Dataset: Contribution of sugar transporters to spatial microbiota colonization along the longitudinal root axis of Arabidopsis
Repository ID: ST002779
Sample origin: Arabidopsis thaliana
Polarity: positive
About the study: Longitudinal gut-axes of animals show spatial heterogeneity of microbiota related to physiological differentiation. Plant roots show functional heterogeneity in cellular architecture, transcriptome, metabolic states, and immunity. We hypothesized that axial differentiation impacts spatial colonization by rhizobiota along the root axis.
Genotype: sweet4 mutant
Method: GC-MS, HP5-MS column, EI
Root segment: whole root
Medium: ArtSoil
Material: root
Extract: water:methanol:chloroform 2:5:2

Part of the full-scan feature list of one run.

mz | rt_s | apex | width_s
212.1 | 814 | 2.0e3 | 2
151.0 | 814 | 1.9e3 | 3
185.0 | 814 | 1.8e3 | 3
162.0 | 814 | 1.8e3 | 2
345.1 | 814 | 4.6e3 | 2
105.0 | 814 | 3.7e3 | 3
85.0 | 814 | 3.5e3 | 3
259.0 | 814 | 2.9e3 | 2
239.1 | 814 | 1.7e3 | 2
82.0 | 814 | 1.5e3 | 3
186.0 | 814 | 1.5e3 | 2
243.1 | 814 | 7.1e3 | 2
190.0 | 814 | 2.5e3 | 3
346.1 | 814 | 2.3e3 | 3
161.0 | 814 | 1.9e3 | 2
111.0 | 814 | 1.8e3 | 2
93.0 | 814 | 1.6e3 | 3
163.0 | 814 | 4.2e3 | 2
135.0 | 814 | 3.3e3 | 3
319.1 | 814 | 3.2e3 | 2
215.1 | 814 | 2.7e3 | 2
255.1 | 814 | 2.7e3 | 2
177.0 | 814 | 2.4e3 | 2
271.1 | 814 | 2.1e3 | 2
169.0 | 814 | 8.1e3 | 1
143.0 | 814 | 6.7e3 | 2
331.1 | 814 | 4.2e3 | 2
318.1 | 814 | 3.6e3 | 1
317.1 | 814 | 2.9e3 | 2
81.0 | 814 | 2.3e3 | 3
170.0 | 814 | 1.8e3 | 2
175.0 | 815 | 1.9e3 | 3
332.1 | 815 | 1.8e3 | 2
435.1 | 815 | 1.5e3 | 2
253.0 | 815 | 6.4e3 | 2
309.1 | 815 | 1.9e3 | 2
333.1 | 817 | 3.0e3 | 2
277.1 | 817 | 2.1e3 | 2
204.1 | 818 | 4.8e3 | 2
332.0 | 820 | 1.5e3 | 1
199.0 | 820 | 1.5e3 | 2
201.1 | 821 | 4.6e3 | 2
193.0 | 821 | 1.5e3 | 2
317.1 | 821 | 6.6e3 | 2
221.0 | 821 | 5.7e3 | 2
251.0 | 821 | 3.5e3 | 1
140.0 | 821 | 2.5e3 | 2
152.0 | 821 | 2.4e3 | 3
104.0 | 821 | 1.9e3 | 2
220.0 | 821 | 2.1e3 | 2
247.1 | 821 | 4.1e3 | 2
299.0 | 822 | 4.1e3 | 2
257.1 | 822 | 3.1e3 | 3
188.1 | 822 | 3.0e3 | 2
174.0 | 824 | 1.8e3 | 4
276.1 | 824 | 2.4e3 | 2
334.1 | 824 | 1.6e3 | 2
103.0 | 825 | 1.4e4 | 2
307.1 | 825 | 5.8e3 | 2
305.1 | 825 | 5.2e3 | 2
277.1 | 825 | 4.5e3 | 2
331.1 | 825 | 2.2e3 | 2
205.1 | 825 | 5.8e3 | 2
204.1 | 825 | 4.0e3 | 3
219.0 | 825 | 2.3e3 | 3
206.0 | 825 | 1.8e3 | 3
190.0 | 825 | 1.5e3 | 3
278.1 | 825 | 1.4e3 | 2
189.0 | 825 | 5.0e3 | 2
333.1 | 825 | 4.7e3 | 2
107.0 | 829 | 6.8e3 | 3
91.1 | 829 | 1.2e4 | 2
65.0 | 829 | 7.9e3 | 2
92.0 | 829 | 2.9e3 | 2
63.0 | 829 | 1.8e3 | 2
93.1 | 829 | 1.1e4 | 2
94.0 | 829 | 7.1e3 | 2
119.0 | 829 | 4.7e3 | 3
219.0 | 830 | 1.6e3 | 2
82.0 | 830 | 1.6e3 | 2
218.0 | 830 | 2.2e3 | 2
245.1 | 830 | 2.1e3 | 2
154.0 | 830 | 1.6e3 | 2
68.0 | 830 | 1.5e3 | 2
259.1 | 830 | 1.5e3 | 2
346.1 | 830 | 1.5e3 | 2
128.1 | 831 | 9.0e3 | 2
244.1 | 831 | 6.9e3 | 2
258.1 | 831 | 4.8e3 | 2
172.0 | 831 | 2.9e3 | 2
276.1 | 831 | 2.7e3 | 3
186.0 | 831 | 1.6e3 | 2
392.2 | 831 | 4.3e3 | 3
302.1 | 831 | 3.3e3 | 4
204.1 | 832 | 1.2e4 | 2
155.0 | 833 | 4.3e3 | 3
156.0 | 833 | 3.6e3 | 2
429.1 | 833 | 6.8e3 | 2
355.1 | 833 | 4.5e3 | 2
281.0 | 833 | 2.9e3 | 2
221.1 | 833 | 4.6e3 | 2
341.0 | 833 | 3.5e3 | 2
209.0 | 834 | 1.7e3 | 3
118.0 | 835 | 4.9e3 | 2
224.1 | 835 | 2.5e3 | 2
299.0 | 835 | 2.3e3 | 2
357.1 | 835 | 2.1e3 | 4
227.0 | 835 | 2.1e3 | 1
246.1 | 835 | 1.5e3 | 2
140.0 | 836 | 2.3e3 | 2
193.0 | 837 | 4.0e3 | 2
370.1 | 837 | 1.9e3 | 1
199.0 | 838 | 1.7e3 | 6
142.1 | 838 | 5.0e3 | 2
174.1 | 838 | 3.1e3 | 2
191.1 | 838 | 9.6e3 | 2
205.1 | 838 | 5.7e3 | 2
206.0 | 838 | 2.2e3 | 2
256.1 | 839 | 1.6e3 | 2
157.0 | 840 | 3.5e3 | 3
292.1 | 840 | 2.8e3 | 2
333.1 | 840 | 4.7e3 | 2
99.0 | 840 | 2.0e3 | 2
168.9 | 840 | 1.4e3 | 2
72.0 | 840 | 5.2e3 | 3
115.0 | 840 | 4.3e3 | 3
229.1 | 840 | 4.1e3 | 2
219.0 | 840 | 2.3e3 | 4
171.0 | 840 | 1.9e3 | 3
183.0 | 840 | 1.3e4 | 2
133.0 | 840 | 1.2e4 | 2
257.0 | 840 | 1.1e4 | 2
305.1 | 840 | 1.1e4 | 2
129.0 | 840 | 9.4e3 | 2
231.1 | 840 | 7.0e3 | 2
67.0 | 840 | 5.4e3 | 2
185.0 | 840 | 3.9e3 | 2
189.0 | 840 | 2.6e3 | 4
141.0 | 840 | 1.9e3 | 2
320.1 | 840 | 1.7e3 | 2
111.0 | 840 | 1.6e3 | 2
139.0 | 840 | 1.6e3 | 2
150.9 | 840 | 1.6e3 | 3
465.2 | 841 | 1.3e4 | 2
221.1 | 841 | 8.6e3 | 2
217.1 | 841 | 7.6e3 | 4
143.0 | 841 | 5.4e3 | 3
285.0 | 841 | 4.8e3 | 2
319.1 | 841 | 3.8e3 | 2
303.1 | 841 | 3.8e3 | 2
215.0 | 841 | 3.3e3 | 2
301.1 | 841 | 3.3e3 | 2
163.0 | 841 | 2.5e3 | 2
245.0 | 841 | 2.4e3 | 3
190.0 | 841 | 2.3e3 | 2
95.0 | 841 | 1.7e3 | 3
201.0 | 841 | 1.6e3 | 2
331.1 | 841 | 1.5e3 | 2
218.0 | 841 | 2.3e3 | 4
243.1 | 844 | 1.6e3 | 2
242.2 | 844 | 3.6e3 | 2
98.0 | 845 | 1.7e3 | 3
160.1 | 845 | 1.1e4 | 2
132.0 | 845 | 9.1e3 | 2
145.0 | 845 | 5.3e3 | 2
146.1 | 845 | 3.6e3 | 2
346.2 | 845 | 3.5e3 | 2
116.0 | 845 | 2.9e3 | 3
262.1 | 845 | 2.6e3 | 2
144.0 | 845 | 2.2e3 | 2
129.0 | 845 | 7.3e3 | 2
256.2 | 845 | 2.5e3 | 2
201.1 | 845 | 2.0e3 | 2
257.1 | 845 | 2.0e3 | 2
218.1 | 845 | 4.1e3 | 3
208.0 | 846 | 1.9e3 | 3
191.0 | 846 | 5.0e3 | 3
195.0 | 846 | 1.7e3 | 3
193.0 | 846 | 3.6e3 | 2
189.0 | 846 | 3.2e3 | 4
192.0 | 846 | 2.4e3 | 3
111.0 | 846 | 1.9e3 | 3
190.0 | 846 | 1.5e3 | 3
194.1 | 847 | 7.0e3 | 2
179.0 | 847 | 5.4e3 | 2
119.0 | 847 | 5.2e3 | 3
178.0 | 847 | 3.1e3 | 2
91.0 | 847 | 2.8e3 | 3
110.0 | 847 | 2.4e3 | 4
165.0 | 847 | 2.0e3 | 2
103.9 | 847 | 1.5e3 | 3
219.1 | 847 | 3.2e3 | 3
96.0 | 847 | 2.1e3 | 4
305.1 | 847 | 3.0e3 | 2
292.1 | 847 | 7.6e3 | 2
333.1 | 847 | 7.4e3 | 2
231.1 | 847 | 2.4e3 | 3
143.0 | 850 | 3.9e3 | 3
205.1 | 850 | 3.0e3 | 3
173.0 | 852 | 2.1e3 | 2
